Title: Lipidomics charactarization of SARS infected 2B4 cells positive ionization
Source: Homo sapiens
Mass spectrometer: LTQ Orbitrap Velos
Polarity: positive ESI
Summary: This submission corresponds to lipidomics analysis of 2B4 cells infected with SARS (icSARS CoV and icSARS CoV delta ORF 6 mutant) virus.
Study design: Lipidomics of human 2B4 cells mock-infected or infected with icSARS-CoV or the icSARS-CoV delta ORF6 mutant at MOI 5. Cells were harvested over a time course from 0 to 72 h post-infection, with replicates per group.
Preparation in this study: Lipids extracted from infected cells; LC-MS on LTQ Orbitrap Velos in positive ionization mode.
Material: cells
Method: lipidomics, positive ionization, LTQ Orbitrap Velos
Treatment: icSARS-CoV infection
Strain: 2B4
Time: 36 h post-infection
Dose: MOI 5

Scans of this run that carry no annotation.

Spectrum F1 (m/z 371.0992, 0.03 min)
msms <- data.frame(mz_array = c(91.0574, 268.9779, 285.0091, 299.0610, 355.0691),
  intensity_array = c(16, 7, 100, 6, 41))

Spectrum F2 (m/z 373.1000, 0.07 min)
msms <- data.frame(mz_array = c(91.0574, 187.0958, 270.9738, 285.0092, 286.0095, 287.0061, 301.0573, 357.0665),
  intensity_array = c(17, 6, 4, 30, 17, 100, 4, 55))

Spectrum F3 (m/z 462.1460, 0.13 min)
msms <- data.frame(mz_array = c(107.0244, 197.7843, 203.8528, 229.9580, 240.2143, 248.1809, 311.7102, 341.0150, 344.8667, 348.9889, 359.0291, 402.9583),
  intensity_array = c(21, 21, 22, 25, 21, 27, 21, 49, 36, 25, 100, 45))

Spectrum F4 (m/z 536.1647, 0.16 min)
msms <- data.frame(mz_array = c(149.0446, 167.0552, 221.0841, 223.0632, 239.0946, 281.0507, 299.0612, 341.0173, 344.9759, 359.0279, 415.0357),
  intensity_array = c(42, 15, 9, 8, 6, 60, 100, 7, 25, 15, 35))

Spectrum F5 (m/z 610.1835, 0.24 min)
msms <- data.frame(mz_array = c(91.0573, 149.0446, 167.0550, 221.0839, 239.0944, 281.0504, 285.0089, 299.0609, 344.9759, 355.0692, 400.9839, 415.0350, 418.9940),
  intensity_array = c(4, 11, 4, 24, 13, 13, 34, 20, 5, 100, 9, 7, 8))

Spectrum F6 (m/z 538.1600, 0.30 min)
msms <- data.frame(mz_array = c(149.0446, 151.0413, 167.0551, 221.0848, 281.0506, 282.0509, 283.0478, 299.0611, 300.0620, 301.0584, 346.9733, 361.0235, 417.0339, 521.9158),
  intensity_array = c(64, 15, 27, 12, 49, 25, 57, 97, 42, 100, 31, 19, 62, 12))

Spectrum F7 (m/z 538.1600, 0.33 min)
msms <- data.frame(mz_array = c(281.0219, 282.0230, 283.0286, 505.1387, 519.4130, 520.3624, 521.1569),
  intensity_array = c(9, 5, 12, 44, 5, 16, 100))

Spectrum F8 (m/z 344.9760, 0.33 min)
msms <- data.frame(mz_array = c(106.0863, 120.0470, 170.0578, 226.2162, 268.9804, 283.2609, 284.9596, 313.2202, 317.0923, 321.9019, 326.0726, 327.0733, 327.2127, 344.9712),
  intensity_array = c(24, 18, 18, 26, 17, 25, 19, 22, 65, 24, 48, 100, 35, 52))

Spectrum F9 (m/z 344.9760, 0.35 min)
msms <- data.frame(mz_array = c(241.2495, 283.2821, 285.0495, 301.1178, 317.1681, 326.2951, 327.1360, 328.1372, 328.9438),
  intensity_array = c(4, 4, 5, 8, 5, 15, 100, 12, 11))

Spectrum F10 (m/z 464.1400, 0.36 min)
msms <- data.frame(mz_array = c(114.9041, 125.0108, 138.0792, 179.1434, 201.1997, 229.2016, 390.9007, 404.9403),
  intensity_array = c(22, 21, 28, 26, 22, 21, 26, 100))

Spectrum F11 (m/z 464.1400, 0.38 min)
msms <- data.frame(mz_array = c(339.3484, 384.1172, 415.2003, 420.1941, 428.0326, 429.2209, 433.0453, 442.3778, 445.5018, 446.2739, 447.1266, 453.0198, 455.1823, 455.9944),
  intensity_array = c(7, 4, 5, 9, 9, 18, 8, 6, 25, 73, 100, 6, 22, 6))

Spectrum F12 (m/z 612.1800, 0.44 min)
msms <- data.frame(mz_array = c(149.0446, 221.0834, 239.0940, 285.0091, 286.0099, 287.0056, 299.0608, 301.0596, 355.0685, 356.0697, 357.0665, 402.9827, 423.1947, 437.2133),
  intensity_array = c(19, 29, 15, 36, 13, 20, 17, 15, 70, 36, 100, 14, 13, 15))

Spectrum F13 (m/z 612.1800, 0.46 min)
msms <- data.frame(mz_array = c(355.0610, 356.0768, 357.0746, 568.3803, 576.4056, 577.3492, 584.3417, 593.3661, 594.3648, 595.2620, 600.0522, 600.9518, 602.1142, 603.1624),
  intensity_array = c(29, 18, 55, 23, 14, 16, 10, 45, 100, 46, 9, 18, 22, 26))

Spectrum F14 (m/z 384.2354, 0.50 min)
msms <- data.frame(mz_array = c(322.2031, 324.1086, 338.1818, 339.1952, 340.1869, 341.1609, 348.2001, 349.1895, 356.1732, 365.2603, 366.1852, 367.1491, 374.9254, 375.8045),
  intensity_array = c(4, 8, 8, 5, 9, 6, 12, 15, 7, 16, 100, 50, 13, 7))

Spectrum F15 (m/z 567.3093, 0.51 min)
msms <- data.frame(mz_array = c(95.0852, 114.0905, 121.0283, 133.0858, 171.1016, 181.1746, 227.1287, 270.9086, 379.2057, 393.1890, 407.2050, 409.2184, 473.0642, 549.2532),
  intensity_array = c(39, 46, 92, 84, 40, 33, 46, 33, 100, 54, 66, 43, 54, 60))

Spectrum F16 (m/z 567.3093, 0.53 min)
msms <- data.frame(mz_array = c(379.0980, 505.1379, 507.3488, 521.2519, 523.3750, 531.2714, 532.2816, 539.1750, 549.2950, 550.2206, 555.8767, 557.7280, 558.4834, 560.8470),
  intensity_array = c(6, 7, 9, 6, 12, 16, 10, 5, 100, 30, 22, 8, 25, 7))

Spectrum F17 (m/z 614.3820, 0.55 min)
msms <- data.frame(mz_array = c(357.0459, 554.3257, 561.2952, 570.3168, 578.3492, 579.3690, 584.1248, 595.4149, 596.3791, 597.4072, 601.5397, 602.3665, 605.0945, 606.0146),
  intensity_array = c(7, 7, 11, 10, 12, 25, 7, 11, 100, 82, 14, 9, 22, 72))

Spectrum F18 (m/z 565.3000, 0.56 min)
msms <- data.frame(mz_array = c(95.0853, 133.0851, 135.0800, 177.1112, 181.0866, 195.2384, 214.1778, 259.2333, 330.0829, 393.2090, 397.2616, 407.2011, 498.4753, 547.2831),
  intensity_array = c(39, 100, 34, 51, 30, 28, 35, 32, 33, 41, 34, 71, 28, 67))

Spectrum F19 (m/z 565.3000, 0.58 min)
msms <- data.frame(mz_array = c(485.2206, 491.1254, 493.3371, 503.2170, 505.2126, 521.2772, 529.3290, 530.2890, 543.1036, 547.2986, 548.3179, 553.5233, 556.1859, 557.0359),
  intensity_array = c(7, 5, 6, 6, 14, 11, 12, 5, 6, 100, 63, 6, 19, 12))

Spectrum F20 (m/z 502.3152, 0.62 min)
msms <- data.frame(mz_array = c(361.2137, 415.1558, 442.2387, 458.2281, 459.1906, 466.0834, 467.2417, 473.8711, 483.4096, 484.2688, 485.2444, 486.0278, 493.0702, 493.9971),
  intensity_array = c(37, 22, 11, 12, 8, 11, 16, 8, 8, 100, 92, 7, 18, 15))

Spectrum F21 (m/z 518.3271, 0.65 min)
msms <- data.frame(mz_array = c(111.8934, 121.0279, 133.0854, 141.8274, 169.8977, 213.0546, 244.0374, 291.8222, 333.0761, 386.9910, 420.2673, 440.6613, 501.1301, 518.3262),
  intensity_array = c(16, 20, 27, 15, 16, 78, 32, 17, 100, 17, 16, 16, 45, 68))

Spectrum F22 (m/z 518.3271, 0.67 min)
msms <- data.frame(mz_array = c(399.4110, 456.1994, 459.4258, 474.1927, 475.4228, 482.4247, 483.2899, 500.2778, 501.2841, 507.0331, 508.6664, 509.6013, 510.3409, 511.4120),
  intensity_array = c(8, 9, 11, 15, 8, 8, 30, 100, 67, 90, 10, 41, 18, 7))

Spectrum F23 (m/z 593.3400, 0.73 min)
msms <- data.frame(mz_array = c(452.2106, 495.2999, 533.2777, 534.3887, 549.2913, 557.3842, 558.4026, 574.7164, 575.4390, 576.2984, 577.1120, 581.4918, 584.2256, 585.0048),
  intensity_array = c(10, 23, 15, 10, 15, 9, 11, 10, 100, 52, 15, 17, 28, 13))

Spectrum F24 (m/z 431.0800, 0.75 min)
msms <- data.frame(mz_array = c(208.9081, 311.2883, 318.9019, 320.9194, 340.9671, 342.0169, 342.9966, 412.3926, 413.0939, 414.0565),
  intensity_array = c(6, 8, 30, 63, 6, 5, 31, 5, 100, 10))

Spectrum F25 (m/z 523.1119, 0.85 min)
msms <- data.frame(mz_array = c(504.4870, 505.1154, 506.1333),
  intensity_array = c(12, 100, 6))

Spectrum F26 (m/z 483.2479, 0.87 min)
msms <- data.frame(mz_array = c(125.1044, 199.0935, 227.1360, 383.4113, 415.1989, 422.5032, 439.0904, 446.9500, 462.5166, 465.1467, 466.2241, 474.2476, 475.0233),
  intensity_array = c(5, 4, 10, 5, 89, 6, 9, 9, 5, 100, 36, 5, 6))

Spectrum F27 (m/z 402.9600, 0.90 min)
msms <- data.frame(mz_array = c(283.2747, 284.2473, 329.1237, 347.0798, 357.2652, 359.1768, 366.3550, 367.3004, 384.2572, 385.2211, 386.2169, 387.0117, 388.0177, 393.8119),
  intensity_array = c(31, 12, 9, 14, 8, 9, 12, 9, 41, 100, 27, 13, 21, 40))

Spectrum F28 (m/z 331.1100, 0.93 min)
msms <- data.frame(mz_array = c(108.0320, 177.0002, 187.2294, 217.1996, 252.9722, 254.9905, 271.1541, 285.2407, 287.0997, 295.1046, 303.2514, 312.2641, 313.1842, 314.1907),
  intensity_array = c(49, 11, 5, 6, 80, 38, 7, 6, 8, 7, 8, 38, 100, 9))

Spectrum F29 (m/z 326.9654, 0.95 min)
msms <- data.frame(mz_array = c(98.9841, 120.0476, 133.0857, 174.9918, 233.0363, 239.8117, 241.8116, 251.0468, 285.0086, 308.0630, 326.9613),
  intensity_array = c(62, 3, 3, 17, 6, 4, 3, 3, 4, 5, 100))

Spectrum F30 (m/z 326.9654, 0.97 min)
msms <- data.frame(mz_array = c(133.0580, 174.9704, 177.0696, 250.9662, 267.2075, 308.2324, 309.2499),
  intensity_array = c(5, 11, 5, 100, 6, 8, 26))

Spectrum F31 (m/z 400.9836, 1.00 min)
msms <- data.frame(mz_array = c(199.1239, 201.0933, 283.2405, 299.3655, 300.1282, 301.0822, 311.2849, 329.0757, 341.2325, 355.4172, 382.4238, 383.1905, 384.1846, 385.8949),
  intensity_array = c(12, 10, 21, 21, 49, 17, 9, 12, 12, 9, 26, 100, 31, 43))

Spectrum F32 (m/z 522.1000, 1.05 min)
msms <- data.frame(mz_array = c(184.0951, 337.3292, 461.3800, 463.0334, 465.2875, 476.3733, 481.4479, 489.0916, 503.3188, 504.2381, 505.0998, 506.0952, 513.0712, 514.0150),
  intensity_array = c(16, 6, 12, 6, 7, 8, 5, 5, 22, 100, 66, 7, 21, 6))

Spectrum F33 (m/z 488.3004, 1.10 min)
msms <- data.frame(mz_array = c(397.1634, 401.0979, 415.1412, 429.1490, 444.2560, 452.3103, 453.1920, 469.5677, 470.2066, 471.1361, 472.0729, 479.0009, 480.0644, 481.9091),
  intensity_array = c(7, 11, 100, 23, 29, 10, 11, 13, 86, 59, 10, 20, 20, 13))

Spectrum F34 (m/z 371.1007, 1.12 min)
msms <- data.frame(mz_array = c(91.0572, 268.9780, 285.0089, 299.0608, 355.0690),
  intensity_array = c(16, 8, 100, 5, 39))

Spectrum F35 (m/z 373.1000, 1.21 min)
msms <- data.frame(mz_array = c(91.0574, 187.0966, 270.9734, 283.2635, 285.0091, 286.0088, 287.0064, 301.0561, 357.0658),
  intensity_array = c(13, 10, 7, 4, 25, 18, 100, 7, 53))

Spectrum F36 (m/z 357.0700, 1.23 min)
msms <- data.frame(mz_array = c(91.0573, 108.0443, 268.9952, 270.9746, 285.0091, 286.0094, 287.0062, 357.0667),
  intensity_array = c(19, 13, 6, 9, 33, 33, 100, 91))

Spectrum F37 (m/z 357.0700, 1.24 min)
msms <- data.frame(mz_array = c(115.0446, 245.2706, 267.0047, 268.0034, 268.9641, 271.1693, 283.2641, 286.7785, 297.0570, 321.1480, 329.3066, 339.2195, 340.1220, 341.0238),
  intensity_array = c(7, 18, 42, 32, 100, 7, 8, 18, 6, 9, 8, 72, 29, 18))

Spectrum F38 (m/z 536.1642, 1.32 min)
msms <- data.frame(mz_array = c(91.0573, 149.0446, 167.0551, 221.0842, 223.0631, 225.0423, 239.0944, 281.0506, 299.0612, 341.0173, 344.9760, 359.0276, 415.0352, 520.9169),
  intensity_array = c(5, 50, 18, 9, 8, 6, 6, 59, 100, 7, 32, 12, 12, 6))

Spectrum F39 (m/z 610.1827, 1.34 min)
msms <- data.frame(mz_array = c(91.0572, 149.0445, 167.0552, 221.0838, 239.0942, 281.0503, 285.0089, 299.0611, 344.9758, 355.0691, 400.9837, 415.0348, 418.9939),
  intensity_array = c(5, 13, 5, 24, 13, 10, 33, 18, 5, 100, 9, 8, 7))

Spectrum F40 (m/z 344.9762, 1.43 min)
msms <- data.frame(mz_array = c(115.1272, 120.0474, 217.8244, 240.3035, 265.0294, 286.0076, 288.2865, 313.2198, 317.0919, 326.0717, 326.2263, 327.0727, 327.2360),
  intensity_array = c(7, 8, 7, 6, 7, 11, 10, 14, 28, 30, 12, 100, 22))

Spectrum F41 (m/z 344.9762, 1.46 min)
msms <- data.frame(mz_array = c(241.1227, 326.2459, 327.1609, 328.2070, 329.1028),
  intensity_array = c(5, 14, 100, 7, 10))

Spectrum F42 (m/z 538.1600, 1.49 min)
msms <- data.frame(mz_array = c(149.0446, 167.0550, 281.0506, 282.0511, 283.0479, 299.0614, 300.0618, 301.0583, 344.9762, 346.9733, 417.0326, 460.9485, 521.9189, 522.9152),
  intensity_array = c(92, 34, 42, 23, 54, 83, 36, 100, 23, 47, 21, 25, 38, 28))

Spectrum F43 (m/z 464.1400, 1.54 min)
msms <- data.frame(mz_array = c(100.0506, 171.1366, 201.0248, 247.0431, 279.1606, 297.8752, 335.2674, 404.9395, 407.1755, 445.9978),
  intensity_array = c(19, 18, 17, 20, 22, 19, 23, 100, 24, 35))

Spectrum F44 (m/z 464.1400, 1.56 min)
msms <- data.frame(mz_array = c(305.9740, 339.2321, 391.7343, 401.2649, 404.0710, 427.9883, 429.3027, 436.2107, 446.1319, 447.0960, 452.1461, 452.9608, 454.7630, 455.4113),
  intensity_array = c(6, 5, 7, 7, 13, 9, 12, 7, 87, 100, 8, 8, 5, 17))

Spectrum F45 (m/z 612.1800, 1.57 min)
msms <- data.frame(mz_array = c(149.0445, 221.0840, 223.0796, 281.0492, 285.0089, 287.0055, 299.0607, 301.0612, 355.0694, 356.0693, 357.0667, 402.9816, 417.0327, 420.9895),
  intensity_array = c(20, 29, 13, 14, 36, 27, 24, 12, 71, 39, 100, 13, 12, 13))

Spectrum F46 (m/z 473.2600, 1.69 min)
msms <- data.frame(mz_array = c(287.1729, 359.1257, 375.2576, 387.7367, 411.2745, 413.0691, 416.2740, 417.3546, 428.1166, 429.1641, 431.0130, 455.1804, 456.2601, 464.8890),
  intensity_array = c(16, 14, 23, 16, 18, 15, 24, 28, 12, 33, 49, 100, 45, 34))

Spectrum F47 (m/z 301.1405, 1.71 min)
msms <- data.frame(mz_array = c(199.0798, 203.1064, 213.2264, 227.2001, 239.2151, 240.2672, 241.2069, 255.1980, 260.2939, 265.2471, 273.1295, 282.0636, 283.1285, 284.1778),
  intensity_array = c(9, 11, 7, 20, 7, 30, 14, 20, 7, 7, 7, 12, 100, 27))

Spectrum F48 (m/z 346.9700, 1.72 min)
msms <- data.frame(mz_array = c(108.0443, 109.0477, 239.0810, 254.0448, 269.9780, 329.0506),
  intensity_array = c(100, 5, 4, 7, 6, 17))

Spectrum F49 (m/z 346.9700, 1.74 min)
msms <- data.frame(mz_array = c(108.0168, 239.2220, 273.2448, 287.2220, 297.2230, 311.3448, 324.3716, 328.1293, 329.0590, 329.7002),
  intensity_array = c(21, 5, 4, 5, 4, 5, 4, 11, 100, 5))

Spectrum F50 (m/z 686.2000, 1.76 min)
msms <- data.frame(mz_array = c(309.3156, 341.0671, 343.1805, 355.0991, 356.0180, 357.1029, 429.0433, 430.0605, 431.0908, 642.4205, 668.4900, 669.2668, 674.2116, 674.9566),
  intensity_array = c(5, 9, 10, 9, 9, 23, 43, 27, 100, 6, 19, 12, 34, 13))

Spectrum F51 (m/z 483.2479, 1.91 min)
msms <- data.frame(mz_array = c(227.0785, 295.2444, 415.1775, 423.2968, 438.3878, 439.2242, 447.0860, 461.9038, 465.0992, 466.1958, 474.1988, 475.3333),
  intensity_array = c(15, 7, 100, 9, 5, 4, 11, 4, 100, 39, 8, 8))

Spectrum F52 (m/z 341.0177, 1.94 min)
msms <- data.frame(mz_array = c(171.1052, 281.1455, 285.1989, 296.2542, 297.1515, 305.2888, 322.2612, 323.1459, 324.1654, 325.0989, 325.9962),
  intensity_array = c(7, 8, 8, 5, 7, 6, 15, 100, 12, 11, 24))

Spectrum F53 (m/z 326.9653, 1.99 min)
msms <- data.frame(mz_array = c(98.9841, 174.9919, 233.0356, 285.0094, 308.0621, 326.9618),
  intensity_array = c(67, 17, 6, 3, 5, 100))

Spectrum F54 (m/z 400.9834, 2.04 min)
msms <- data.frame(mz_array = c(201.1413, 283.2055, 299.1713, 300.1320, 301.1919, 311.3615, 355.3001, 357.1569, 365.1675, 382.2793, 383.2351, 384.2227, 385.9915, 392.7904),
  intensity_array = c(10, 23, 28, 42, 15, 9, 9, 13, 8, 11, 100, 12, 33, 9))

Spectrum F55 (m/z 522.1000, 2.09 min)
msms <- data.frame(mz_array = c(184.0706, 201.0667, 462.2138, 462.9673, 468.8033, 477.7687, 485.2677, 487.6688, 499.4624, 503.3415, 504.2856, 505.1326, 506.0312, 512.8725),
  intensity_array = c(16, 4, 6, 8, 4, 11, 4, 5, 6, 38, 100, 64, 6, 20))

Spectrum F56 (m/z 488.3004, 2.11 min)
msms <- data.frame(mz_array = c(119.1298, 367.0996, 397.3294, 401.0296, 415.1909, 428.2272, 429.3075, 444.3007, 446.2943, 453.1880, 470.1964, 471.2102, 471.9026, 479.3842),
  intensity_array = c(5, 4, 4, 18, 100, 4, 9, 8, 6, 9, 49, 30, 7, 12))

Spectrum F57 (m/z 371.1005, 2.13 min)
msms <- data.frame(mz_array = c(91.0573, 149.0447, 266.9978, 268.9778, 285.0090, 299.0604, 355.0693),
  intensity_array = c(15, 4, 4, 8, 100, 4, 38))

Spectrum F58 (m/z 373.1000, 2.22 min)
msms <- data.frame(mz_array = c(91.0574, 93.0541, 187.0959, 268.9934, 270.9754, 283.2617, 285.0093, 286.0095, 287.0062, 301.0589, 357.0662),
  intensity_array = c(17, 4, 7, 5, 8, 6, 24, 19, 100, 5, 53))

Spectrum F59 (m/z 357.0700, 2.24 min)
msms <- data.frame(mz_array = c(91.0573, 108.0442, 270.9745, 285.0091, 286.0094, 287.0062, 357.0667),
  intensity_array = c(19, 16, 9, 37, 48, 100, 90))

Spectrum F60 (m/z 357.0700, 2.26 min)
msms <- data.frame(mz_array = c(245.1469, 267.0708, 267.9887, 269.0479, 286.9916, 297.2053, 311.3253, 312.3869, 313.1331, 321.1520, 329.0938, 339.2869, 340.1929, 340.9813),
  intensity_array = c(6, 25, 16, 100, 13, 5, 5, 5, 6, 11, 5, 58, 18, 18))

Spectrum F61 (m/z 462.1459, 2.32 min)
msms <- data.frame(mz_array = c(444.2706, 445.1139),
  intensity_array = c(16, 100))

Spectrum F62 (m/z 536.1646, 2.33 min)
msms <- data.frame(mz_array = c(91.0575, 149.0447, 167.0552, 221.0842, 223.0635, 225.0426, 239.0948, 281.0508, 299.0613, 341.0167, 344.9760, 359.0284, 415.0355, 520.9176),
  intensity_array = c(4, 52, 19, 10, 7, 6, 6, 60, 100, 6, 37, 13, 13, 11))

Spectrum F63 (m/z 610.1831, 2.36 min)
msms <- data.frame(mz_array = c(149.0445, 167.0551, 221.0839, 239.0943, 281.0506, 285.0090, 299.0611, 344.9768, 355.0692, 400.9842, 415.0354, 418.9949),
  intensity_array = c(14, 4, 25, 14, 11, 36, 20, 7, 100, 10, 8, 7))

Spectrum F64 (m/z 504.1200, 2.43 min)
msms <- data.frame(mz_array = c(108.0719, 281.1619, 282.1238, 363.3032, 373.3486, 411.0301, 415.2261, 416.1718, 460.3430, 467.3773, 469.2569, 486.0568, 487.1695, 492.5788),
  intensity_array = c(15, 23, 36, 15, 20, 19, 13, 24, 15, 8, 66, 99, 100, 24))

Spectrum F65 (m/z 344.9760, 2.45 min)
msms <- data.frame(mz_array = c(109.0516, 153.0820, 226.2180, 230.7604, 244.2355, 269.9815, 288.2881, 313.2183, 315.0024, 317.0916, 326.0729, 327.0718, 327.2295, 327.9860),
  intensity_array = c(10, 9, 14, 10, 9, 14, 11, 23, 15, 37, 31, 100, 17, 11))

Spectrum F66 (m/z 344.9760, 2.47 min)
msms <- data.frame(mz_array = c(326.1484, 327.1314, 328.1787, 328.9552),
  intensity_array = c(16, 100, 8, 11))

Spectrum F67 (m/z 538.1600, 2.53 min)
msms <- data.frame(mz_array = c(149.0446, 167.0553, 184.0731, 281.0506, 282.0508, 283.0478, 299.0612, 300.0620, 301.0583, 346.9730, 361.0259, 417.0334, 521.9169, 522.9146),
  intensity_array = c(64, 21, 50, 54, 22, 50, 94, 38, 100, 37, 21, 61, 34, 27))

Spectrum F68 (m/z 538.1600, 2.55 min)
msms <- data.frame(mz_array = c(281.0367, 283.0046, 505.1171, 520.1534, 521.1573),
  intensity_array = c(7, 10, 38, 19, 100))

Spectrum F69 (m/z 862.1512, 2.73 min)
msms <- data.frame(mz_array = c(340.0747, 677.9160, 769.0546, 788.7128, 791.4407, 801.5867, 809.1815, 818.3564, 826.3716, 827.1635, 840.1823, 843.6387, 844.5084, 845.2794),
  intensity_array = c(5, 14, 4, 4, 6, 5, 18, 11, 6, 71, 5, 8, 28, 100))

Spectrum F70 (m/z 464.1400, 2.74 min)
msms <- data.frame(mz_array = c(122.1271, 170.8645, 175.0717, 182.1387, 211.0674, 217.7608, 293.7706, 404.9354, 438.9202, 446.0032, 451.9539),
  intensity_array = c(31, 31, 30, 32, 29, 31, 36, 100, 35, 69, 29))

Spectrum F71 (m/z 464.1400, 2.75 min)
msms <- data.frame(mz_array = c(404.1514, 419.4450, 420.2422, 429.2792, 433.3061, 442.2801, 445.2792, 446.1798, 447.1255, 447.9643, 448.8240, 455.1757),
  intensity_array = c(6, 6, 5, 8, 6, 4, 7, 59, 100, 4, 5, 10))

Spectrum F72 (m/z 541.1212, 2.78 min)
msms <- data.frame(mz_array = c(200.9786, 371.2100, 481.3414, 496.4817, 497.2217, 505.3047, 508.3247, 522.5523, 523.1609, 524.1346, 525.0397, 532.0120),
  intensity_array = c(8, 5, 5, 5, 8, 6, 6, 13, 65, 100, 6, 7))

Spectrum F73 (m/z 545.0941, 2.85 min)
msms <- data.frame(mz_array = c(184.0259, 355.0436, 485.3243, 500.4297, 501.3383, 503.1521, 510.3110, 515.1146, 526.6581, 527.3022, 528.1395, 528.9110, 535.7185, 536.4062),
  intensity_array = c(12, 9, 17, 12, 31, 17, 14, 10, 58, 89, 100, 9, 15, 18))

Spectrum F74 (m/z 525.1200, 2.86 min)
msms <- data.frame(mz_array = c(108.0442, 109.0474, 184.0729, 413.0481, 414.0504, 488.0934, 506.1017, 507.1008, 525.1144),
  intensity_array = c(100, 34, 6, 5, 12, 9, 23, 4, 14))

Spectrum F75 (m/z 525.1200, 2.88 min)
msms <- data.frame(mz_array = c(383.2754, 384.3124, 463.2441, 506.1706, 507.1355, 508.1062),
  intensity_array = c(7, 4, 5, 25, 100, 10))

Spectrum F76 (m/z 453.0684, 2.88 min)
msms <- data.frame(mz_array = c(102.1277, 104.9756, 105.1333, 111.1519, 124.0444, 137.0854, 173.9595, 191.8179, 210.1849, 225.9696, 267.1085, 303.1149, 434.1345, 435.3326),
  intensity_array = c(100, 16, 16, 17, 17, 17, 17, 24, 43, 19, 18, 21, 20, 71))

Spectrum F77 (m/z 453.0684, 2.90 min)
msms <- data.frame(mz_array = c(339.1921, 352.1577, 365.2130, 380.0429, 393.2452, 397.3236, 407.3706, 409.1450, 411.2838, 417.2650, 434.2015, 435.2676, 436.1913, 443.7524),
  intensity_array = c(7, 13, 6, 4, 6, 7, 5, 7, 11, 5, 32, 100, 23, 13))

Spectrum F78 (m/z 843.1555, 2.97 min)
msms <- data.frame(mz_array = c(411.0601, 412.0442, 808.1175),
  intensity_array = c(69, 100, 35))

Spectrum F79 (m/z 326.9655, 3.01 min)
msms <- data.frame(mz_array = c(95.0856, 98.9842, 109.1010, 153.0701, 174.9920, 233.0361, 251.0461, 251.1995, 268.9789, 285.0089, 308.0619, 309.0656, 311.9388, 326.9632),
  intensity_array = c(2, 26, 1, 1, 4, 3, 1, 2, 1, 3, 3, 1, 2, 100))

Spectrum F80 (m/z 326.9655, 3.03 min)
msms <- data.frame(mz_array = c(133.1180, 175.0434, 250.9940, 252.0159, 269.2400, 271.2010, 280.2878, 281.1905, 297.0010, 308.1930, 309.1813, 310.3196),
  intensity_array = c(7, 7, 100, 5, 5, 4, 5, 4, 5, 39, 39, 6))

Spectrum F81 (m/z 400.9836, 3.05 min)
msms <- data.frame(mz_array = c(201.1225, 256.2941, 299.1992, 300.1406, 301.2053, 326.8789, 329.3286, 341.2039, 358.9254, 365.1263, 382.3268, 383.2440, 384.1516, 385.9414),
  intensity_array = c(15, 9, 24, 47, 22, 11, 9, 10, 19, 22, 26, 100, 27, 85))

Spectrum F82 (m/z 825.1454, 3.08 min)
msms <- data.frame(mz_array = c(541.3701, 607.3606, 639.5746, 640.5919, 760.3818, 766.5200, 780.4059, 790.6429, 806.4828, 807.2048, 808.2031),
  intensity_array = c(4, 5, 20, 10, 4, 6, 5, 11, 11, 100, 48))

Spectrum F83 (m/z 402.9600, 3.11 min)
msms <- data.frame(mz_array = c(249.3009, 265.1741, 283.3229, 325.0924, 356.0308, 367.1039, 373.3060, 375.2101, 384.1985, 385.1709, 386.1255, 387.1050, 387.9922, 394.9508),
  intensity_array = c(12, 11, 76, 14, 10, 14, 18, 13, 29, 100, 61, 27, 87, 19))

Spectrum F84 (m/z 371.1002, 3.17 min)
msms <- data.frame(mz_array = c(91.0574, 266.9988, 268.9781, 285.0090, 299.0612, 355.0692),
  intensity_array = c(15, 4, 8, 100, 6, 40))

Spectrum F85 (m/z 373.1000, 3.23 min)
msms <- data.frame(mz_array = c(91.0573, 111.0434, 187.0960, 270.9746, 283.2622, 285.0090, 286.0084, 287.0061, 357.0665),
  intensity_array = c(19, 4, 13, 9, 7, 26, 14, 100, 57))

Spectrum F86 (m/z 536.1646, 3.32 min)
msms <- data.frame(mz_array = c(149.0448, 167.0553, 221.0842, 223.0635, 239.0947, 281.0509, 299.0615, 341.0171, 344.9763, 359.0283, 415.0361),
  intensity_array = c(42, 16, 10, 9, 5, 59, 100, 7, 25, 16, 34))

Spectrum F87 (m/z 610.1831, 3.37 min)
msms <- data.frame(mz_array = c(149.0447, 167.0554, 221.0842, 239.0947, 281.0507, 285.0093, 299.0614, 344.9765, 355.0696, 400.9838, 415.0354, 418.9947),
  intensity_array = c(13, 4, 24, 15, 12, 34, 19, 6, 100, 9, 7, 7))

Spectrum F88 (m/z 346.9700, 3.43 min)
msms <- data.frame(mz_array = c(108.0442, 109.0475, 239.0813, 254.0446, 269.9778, 311.0419, 329.0514),
  intensity_array = c(100, 9, 8, 5, 6, 7, 27))

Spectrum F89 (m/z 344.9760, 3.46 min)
msms <- data.frame(mz_array = c(105.9380, 109.1011, 187.1035, 217.1117, 223.0652, 226.2171, 229.7382, 269.9783, 286.0038, 317.0918, 326.0732, 327.0723, 327.2358, 344.9742),
  intensity_array = c(6, 7, 6, 7, 6, 7, 6, 9, 10, 19, 11, 100, 15, 53))

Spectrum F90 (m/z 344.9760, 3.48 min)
msms <- data.frame(mz_array = c(326.1559, 327.1156, 328.3310, 329.0623),
  intensity_array = c(19, 100, 8, 15))

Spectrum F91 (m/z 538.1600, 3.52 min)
msms <- data.frame(mz_array = c(149.0448, 151.0414, 167.0554, 281.0511, 282.0512, 283.0482, 299.0615, 300.0623, 301.0587, 344.9765, 345.9767, 346.9737, 417.0344, 521.9180),
  intensity_array = c(90, 25, 30, 56, 27, 58, 93, 44, 100, 22, 18, 44, 22, 27))
